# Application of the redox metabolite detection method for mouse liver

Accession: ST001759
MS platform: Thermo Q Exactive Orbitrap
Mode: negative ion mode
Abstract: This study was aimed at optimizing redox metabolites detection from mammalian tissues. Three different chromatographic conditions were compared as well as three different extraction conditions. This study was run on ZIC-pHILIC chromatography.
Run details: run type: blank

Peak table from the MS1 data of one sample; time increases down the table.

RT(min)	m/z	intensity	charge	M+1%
3.98	113.097	1.6e4	-	-
3.98	83.014	1.6e4	-	-
3.98	441.253	1.5e4	-	-
3.98	89.043	1.4e4	-	-
4.00	77.970	1.8e4	-	-
4.00	130.051	1.8e4	-	-
4.00	132.930	1.6e4	-	-
4.00	255.219	1.5e4	-	-
4.00	126.093	1.4e4	-	-
4.00	213.077	1.2e4	-	-
4.00	271.228	1.1e4	-	-
4.03	131.037	2.4e4	-	-
4.03	169.992	2.4e4	-	-
4.03	299.914	1.3e4	-	-
4.03	207.945	1.2e4	-	-
4.05	213.015	2.5e4	-	-
4.05	96.009	2.2e4	-	-
4.05	183.968	2.2e4	-	-
4.05	212.075	2.2e4	-	-
4.05	160.062	2.1e4	-	-
4.05	181.087	2.0e4	-	-
4.05	201.077	1.8e4	-	-
4.05	125.900	1.8e4	-	-
4.05	192.103	1.6e4	-	-
4.05	167.072	1.6e4	-	-
4.05	90.010	1.3e4	-	-
4.08	119.050	1.8e4	-	-
4.08	174.955	1.7e4	-	-
4.08	179.056	1.7e4	-	-
4.08	241.181	1.2e4	-	-
4.10	225.150	1.7e4	-	-
4.10	416.842	1.5e4	-	-
4.10	169.135	1.3e4	-	-
4.10	343.899	1.3e4	-	-
4.10	251.202	1.1e4	-	-
4.13	80.012	2.4e4	-	-
4.13	206.163	1.7e4	-	-
4.13	188.093	1.5e4	-	-
4.15	94.977	2.1e4	-	-
4.15	358.881	1.9e4	-	-
